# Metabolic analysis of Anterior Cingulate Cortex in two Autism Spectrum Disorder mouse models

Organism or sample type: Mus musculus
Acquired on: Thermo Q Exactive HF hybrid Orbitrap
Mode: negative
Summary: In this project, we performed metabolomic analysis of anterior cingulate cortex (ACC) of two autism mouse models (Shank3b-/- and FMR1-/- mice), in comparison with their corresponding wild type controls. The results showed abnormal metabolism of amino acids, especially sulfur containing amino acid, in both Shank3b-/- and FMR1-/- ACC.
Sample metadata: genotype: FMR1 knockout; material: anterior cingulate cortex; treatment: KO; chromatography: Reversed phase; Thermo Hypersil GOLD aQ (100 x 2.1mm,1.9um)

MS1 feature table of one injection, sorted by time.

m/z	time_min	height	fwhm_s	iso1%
116.906	5.28	2.1e5	6	-
235.045	5.29	9.3e4	3	-
116.953	5.30	2.0e5	2	-
236.036	5.30	2.0e5	4	-
235.985	5.31	2.1e5	82	-
116.951	5.31	2.0e5	3	-
235.038	5.31	1.2e5	2	-
121.030	5.31	7.1e5	26	-
232.870	5.32	3.2e5	295	-
116.907	5.32	1.9e5	2	-
235.911	5.33	2.4e5	2	-
234.914	5.33	1.5e5	4	-
116.953	5.33	1.8e5	2	-
116.923	5.35	3.8e5	1	-
236.037	5.35	2.4e5	2	-
116.905	5.35	2.1e5	2	-
236.966	5.35	9.4e4	3	-
235.039	5.35	1.6e5	1	-
235.988	5.37	2.3e5	224	-
116.952	5.37	2.2e5	1	-
234.990	5.37	1.5e5	156	-
116.933	5.37	1.4e5	29	-
235.909	5.39	2.7e5	4	-
234.911	5.39	1.7e5	4	-
236.043	5.39	2.2e5	4	-
235.045	5.41	1.3e5	4	-
116.922	5.42	4.3e5	3	-
235.038	5.42	1.3e5	4	-
235.913	5.43	1.3e5	3	-
235.905	5.45	2.0e5	2	-
116.922	5.45	5.0e5	3	-
234.908	5.45	1.1e5	2	-
971.312	5.46	2.4e5	4	34
1001.323	5.47	1.0e5	4	77
233.868	5.48	6.4e5	302	-
235.909	5.48	2.7e5	1	-
116.906	5.48	2.1e5	11	-
971.814	5.48	2.0e5	5	-
121.030	5.49	7.4e5	6	-
176.961	5.49	1.2e5	363	-
237.978	5.50	1.9e5	313	-
235.913	5.50	1.4e5	1	-
116.908	5.50	1.1e5	1	-
116.953	5.50	2.0e5	2	-
235.906	5.52	2.1e5	2	-
234.908	5.52	1.3e5	2	-
235.044	5.53	1.5e5	6	-
162.934	5.57	9.8e4	17	-
116.951	5.59	2.1e5	4	-
121.030	5.59	7.3e5	12	-
116.922	5.60	5.8e5	1	-
234.962	5.60	1.2e5	171	-
241.084	5.61	9.7e4	5	-
208.951	5.61	5.5e5	373	-
357.090	5.61	1.5e5	7	14
236.043	5.62	2.0e5	3	-
487.190	5.62	1.3e5	6	55
235.910	5.63	2.6e5	4	-
234.912	5.63	1.6e5	4	-
414.931	5.64	9.8e4	220	-
235.906	5.65	2.4e5	1	13
236.038	5.66	2.8e5	2	22
235.040	5.66	1.6e5	2	-
234.915	5.66	9.4e4	2	-
235.913	5.66	1.6e5	2	-
116.922	5.67	5.2e5	1	-
235.910	5.68	2.6e5	3	-
116.906	5.68	2.1e5	2	-
234.912	5.68	1.6e5	4	-
240.969	5.69	2.6e5	421	-
236.043	5.69	2.2e5	2	-
116.907	5.71	2.0e5	4	-
495.102	5.73	5.4e5	4	42
116.952	5.73	2.0e5	4	-
992.317	5.74	1.1e5	5	107
235.908	5.74	2.6e5	3	-
236.044	5.74	1.2e5	3	-
207.953	5.75	1.1e5	317	-
805.148	5.77	1.5e5	4	36
402.070	5.77	5.2e5	4	34
236.040	5.79	2.8e5	9	-
235.042	5.79	1.7e5	11	-
116.951	5.81	1.8e5	5	-
116.933	5.81	1.5e5	16	-
116.952	5.81	2.1e5	7	-
235.906	5.82	2.1e5	5	-
234.908	5.82	1.3e5	6	-
116.925	5.82	9.6e4	3	-
121.030	5.83	7.4e5	17	-
390.135	5.83	1.9e5	4	17
188.093	5.85	1.1e5	5	-
116.906	5.86	2.0e5	3	-
234.912	5.86	1.6e5	2	-
236.035	5.86	1.3e5	2	-
115.040	5.86	4.2e5	612	-
220.066	5.86	1.9e5	5	-
332.126	5.89	2.3e5	5	18
236.039	5.89	2.7e5	2	-
115.943	5.89	9.6e4	3	-
234.914	5.90	1.2e5	2	-
235.905	5.90	2.1e5	3	-
234.908	5.90	1.3e5	3	-
235.044	5.93	1.2e5	2	-
116.951	5.94	2.0e5	7	-
235.906	5.95	2.5e5	2	-
234.908	5.95	1.5e5	2	-
160.044	5.96	9.7e4	5	-
115.943	5.96	9.6e4	8	-
418.130	5.97	1.7e5	5	-
328.046	5.98	1.9e5	4	15
235.909	5.98	2.7e5	10	-
116.906	5.98	2.0e5	2	-
234.911	5.98	1.7e5	6	-
115.898	5.98	1.0e5	8	-
116.907	6.00	1.7e5	5	-
134.048	6.01	1.9e5	5	-
235.913	6.01	1.4e5	3	-
255.228	6.02	1.4e5	3	-
236.036	6.02	2.4e5	6	-
235.038	6.02	1.3e5	4	-
326.111	6.02	9.6e4	5	-
236.043	6.05	2.3e5	3	-
235.044	6.05	1.4e5	3	-
234.914	6.10	1.4e5	4	-
116.952	6.11	2.0e5	3	-
235.913	6.11	1.8e5	3	-
116.924	6.12	1.1e5	29	-
235.906	6.13	2.3e5	10	-
236.037	6.13	2.1e5	2	28
235.038	6.13	1.4e5	2	-
236.040	6.14	2.7e5	8	-
235.042	6.14	1.6e5	8	-
116.925	6.14	1.1e5	2	-
116.051	6.14	1.0e6	2	-
172.992	6.14	1.0e5	4	-
235.912	6.15	1.9e5	3	-
142.067	6.15	4.5e5	6	-
285.086	6.16	1.7e5	6	18
380.043	6.16	5.8e5	6	21
319.024	6.16	2.5e5	6	-
379.045	6.17	3.1e5	6	-
320.021	6.17	1.4e5	6	-
100.926	6.18	4.0e5	109	-
115.899	6.18	1.1e5	13	-
203.033	6.18	9.8e4	4	-
403.557	6.20	2.1e5	4	33
235.038	6.21	1.4e5	4	-
236.037	6.21	2.3e5	4	-
116.931	6.22	1.7e5	3	-
235.913	6.22	1.4e5	4	-
115.944	6.22	1.2e5	5	-
115.923	6.22	1.0e5	3	-
234.990	6.24	1.3e5	24	-
121.030	6.24	7.6e5	2	-
174.934	6.25	3.2e5	400	-
234.908	6.25	1.4e5	5	-
116.905	6.26	1.8e5	5	-
235.038	6.26	1.3e5	4	-
317.092	6.26	1.1e5	4	-
116.933	6.27	1.2e5	14	-
234.912	6.28	1.6e5	22	-
121.030	6.29	8.4e5	2	-
101.061	6.29	5.9e5	74	-
236.036	6.29	1.8e5	4	-
115.898	6.29	1.2e5	6	-
396.128	6.29	1.1e5	4	-
116.951	6.30	1.8e5	4	-
404.151	6.31	1.9e5	4	-
121.030	6.32	7.6e5	9	-
236.036	6.35	1.9e5	3	-
116.905	6.35	1.6e5	2	-
116.950	6.35	1.4e5	3	-
100.926	6.36	3.8e5	7	-
116.906	6.37	1.9e5	2	-
222.027	6.37	1.0e5	4	-
257.240	6.38	1.0e5	490	-
236.041	6.39	2.6e5	7	-
232.976	6.39	5.3e5	203	-
116.951	6.40	1.5e5	4	-
686.144	6.40	1.3e5	4	-
235.038	6.40	1.3e5	2	-
235.956	6.45	9.4e4	13	-
116.906	6.46	1.9e5	2	-
212.003	6.46	9.3e4	4	-
380.147	6.47	1.1e5	4	-
555.279	6.49	1.2e5	4	31
116.906	6.50	1.9e5	2	-
116.953	6.51	1.8e5	4	-
115.945	6.51	1.1e5	4	-
116.907	6.52	1.9e5	2	-
115.924	6.54	1.2e5	1	-
186.114	6.54	5.8e5	4	11
411.128	6.57	9.8e4	3	-
236.042	6.57	2.0e5	2	-
116.953	6.57	1.5e5	2	-
235.044	6.57	1.3e5	2	-
115.945	6.57	9.7e4	2	-
234.990	6.58	1.3e5	30	-
582.192	6.59	1.3e5	4	-
236.040	6.59	2.5e5	17	-
121.030	6.60	7.6e5	4	-
116.951	6.60	2.0e5	7	-
235.912	6.60	1.7e5	3	-
235.041	6.60	1.6e5	10	-
115.943	6.60	1.4e5	11	-
116.906	6.61	1.9e5	9	-
115.898	6.61	1.3e5	9	-
235.906	6.62	2.1e5	6	-
234.908	6.62	1.3e5	4	-
100.934	6.63	6.1e5	66	-
236.043	6.63	1.9e5	3	-
403.179	6.65	3.5e5	4	40
467.209	6.65	1.9e5	4	-
807.367	6.65	1.6e5	4	46
235.913	6.65	1.3e5	2	-
121.030	6.65	7.9e5	59	-
115.924	6.65	1.3e5	1	-
235.038	6.65	1.3e5	6	-
285.272	6.66	1.5e5	604	-
467.710	6.66	9.3e4	5	-
236.037	6.66	2.1e5	5	-
116.907	6.67	1.8e5	3	-
260.187	6.73	1.1e5	23	-
234.914	6.75	1.3e5	5	-
115.924	6.77	1.3e5	3	-
235.905	6.78	1.6e5	2	-
115.944	6.79	1.4e5	8	-
116.906	6.81	2.0e5	7	-
115.899	6.81	1.4e5	6	-
171.013	6.81	2.5e5	4	-
116.952	6.81	2.0e5	6	-
234.908	6.82	1.1e5	2	-
826.270	6.83	1.1e5	6	-
345.666	6.84	1.1e5	4	-
234.911	6.85	1.4e5	2	-
692.339	6.85	2.8e5	4	39
236.043	6.85	2.0e5	2	-
116.953	6.85	1.6e5	2	-
116.907	6.85	1.6e5	2	-
826.771	6.85	1.2e5	4	-
234.915	6.85	1.1e5	2	-
235.045	6.85	1.1e5	2	-
235.906	6.87	2.0e5	4	-
115.898	6.87	1.5e5	4	-
236.039	6.88	2.4e5	6	-
116.951	6.88	2.0e5	3	10
115.943	6.88	1.5e5	5	-
235.040	6.88	1.5e5	6	-
235.912	6.88	1.6e5	2	-
115.900	6.88	1.3e5	2	-
234.915	6.88	1.0e5	2	-
236.036	6.92	1.7e5	4	-
236.042	6.93	2.0e5	6	-
235.038	6.94	1.1e5	1	-
134.048	6.95	2.6e5	5	-
248.079	6.95	1.4e5	5	-
235.905	6.95	1.2e5	3	-
115.924	6.96	1.3e5	4	-
234.989	6.96	1.1e5	8	-
399.237	6.98	3.3e5	4	-
115.899	7.00	1.6e5	6	-
234.912	7.00	1.4e5	14	-
116.906	7.02	2.0e5	4	-
277.066	7.03	1.1e5	5	-
116.952	7.04	2.0e5	1	-
129.056	7.05	6.2e5	150	-
115.944	7.05	1.6e5	2	-
116.932	7.06	1.4e5	4	-
235.988	7.06	1.5e5	5	-
236.037	7.06	2.0e5	5	-
235.963	7.11	1.1e5	6	-
283.258	7.11	1.1e5	3	-
116.951	7.12	2.0e5	3	-
115.943	7.12	1.5e5	3	-
235.039	7.12	1.3e5	7	-
176.931	7.12	9.8e4	161	-
391.572	7.13	2.5e5	5	38
159.103	7.14	2.5e5	6	12
116.931	7.14	1.5e5	5	-
115.899	7.17	1.5e5	5	-
255.228	7.17	1.2e5	6	-
419.709	7.17	1.6e5	5	-
115.923	7.17	1.3e5	5	-
235.911	7.18	2.1e5	6	-
234.914	7.18	1.3e5	8	-
116.952	7.19	1.9e5	6	-
115.944	7.19	1.6e5	9	-
201.114	7.20	1.5e5	7	-
236.037	7.20	1.8e5	1	-
235.905	7.20	1.6e5	4	-
234.908	7.20	9.5e4	5	-
234.990	7.22	1.0e5	9	-
235.909	7.24	2.1e5	21	-
234.988	7.24	9.7e4	10	-
236.042	7.24	1.8e5	5	-
115.923	7.24	1.4e5	1	-
235.044	7.24	1.1e5	5	-
236.039	7.24	2.1e5	4	-
234.911	7.25	1.3e5	21	-
116.953	7.28	1.7e5	5	-
115.944	7.28	1.6e5	5	-
116.933	7.28	1.5e5	15	-
115.924	7.28	1.5e5	3	-
116.906	7.30	1.9e5	3	-
323.089	7.32	3.5e5	4	16
115.899	7.35	1.7e5	2	-
236.037	7.37	1.7e5	6	-
234.989	7.37	1.0e5	14	-
116.934	7.38	9.6e4	18	-
236.042	7.38	1.7e5	1	-
116.953	7.38	1.6e5	1	-
235.044	7.38	1.0e5	1	-
115.899	7.39	1.6e5	2	-
234.988	7.39	9.9e4	8	-
236.036	7.40	1.6e5	1	28
116.951	7.40	1.7e5	1	-
116.906	7.41	1.8e5	2	-
235.912	7.42	1.5e5	1	-
115.943	7.42	1.5e5	4	-
235.039	7.42	1.2e5	6	-
135.046	7.43	2.2e5	7	-
116.906	7.44	1.8e5	5	-
115.898	7.45	1.6e5	9	-
115.899	7.49	1.6e5	4	-
807.363	7.49	9.5e4	3	41
116.932	7.50	1.6e5	6	14
236.042	7.52	2.0e5	7	-
235.905	7.53	1.4e5	2	-
116.905	7.53	1.2e5	2	-
455.099	7.53	1.3e5	5	-
116.906	7.54	1.7e5	7	-
115.899	7.54	1.6e5	5	-
235.042	7.56	1.3e5	10	-
500.205	7.56	1.3e5	4	46
116.952	7.56	1.8e5	8	-
115.944	7.56	1.7e5	2	-
235.905	7.56	1.4e5	3	-
236.039	7.59	2.1e5	5	-
241.218	7.59	1.4e5	653	-
234.990	7.59	1.1e5	4	-
235.909	7.61	2.0e5	9	-
115.899	7.62	1.7e5	5	-
509.274	7.62	1.1e5	4	-
235.038	7.63	1.2e5	3	-
1056.006	7.64	1.0e5	4	72
236.043	7.65	1.6e5	7	-
235.044	7.65	9.5e4	6	-
116.953	7.66	1.9e5	5	-
115.944	7.66	1.8e5	5	-
862.280	7.66	1.6e5	6	71
202.109	7.67	4.5e5	4	9
116.906	7.67	1.8e5	9	-
115.899	7.67	1.7e5	4	-
183.005	7.69	2.6e5	5	-
115.916	7.69	9.5e4	6	-
100.934	7.73	7.7e5	65	-
121.030	7.73	7.1e5	8	-
115.943	7.73	1.7e5	2	-
116.907	7.73	1.3e5	4	-
234.915	7.73	9.4e4	3	-
235.905	7.74	1.1e5	2	-
115.945	7.75	1.5e5	4	-
236.043	7.76	1.6e5	4	-
121.030	7.77	6.8e5	2	-
235.912	7.77	1.5e5	6	-
171.103	7.78	6.9e5	614	-
1183.785	7.78	1.5e5	4	122
235.040	7.78	1.3e5	12	-
235.905	7.78	1.0e5	2	-
1183.534	7.78	9.8e4	2	189
235.908	7.79	2.0e5	10	-
115.899	7.79	1.6e5	2	-
234.988	7.79	1.1e5	4	-
113.927	7.81	5.1e5	108	-
116.932	7.82	1.2e5	6	-
234.989	7.83	9.5e4	8	-
122.033	7.83	9.3e4	14	-
235.911	7.84	1.7e5	6	-
236.042	7.86	1.8e5	3	-
235.043	7.86	1.2e5	3	-
921.395	7.87	1.1e5	5	-
920.727	7.89	9.9e4	5	122
806.871	7.90	1.1e5	4	52
116.953	7.91	1.6e5	7	-
115.943	7.91	1.8e5	5	-
116.951	7.91	1.7e5	5	12
235.040	7.91	1.3e5	5	-
116.906	7.94	1.8e5	8	-
599.288	7.96	3.0e5	4	64
116.932	7.97	1.6e5	3	-
115.924	7.97	1.5e5	3	-
115.898	7.97	1.8e5	4	-
234.988	7.97	1.1e5	13	-
116.932	8.00	1.6e5	4	-
115.925	8.00	1.4e5	15	-
200.130	8.01	1.0e5	4	-
235.905	8.01	1.3e5	4	-
235.041	8.01	1.3e5	4	-
236.040	8.03	1.9e5	4	-
115.944	8.03	1.9e5	4	-
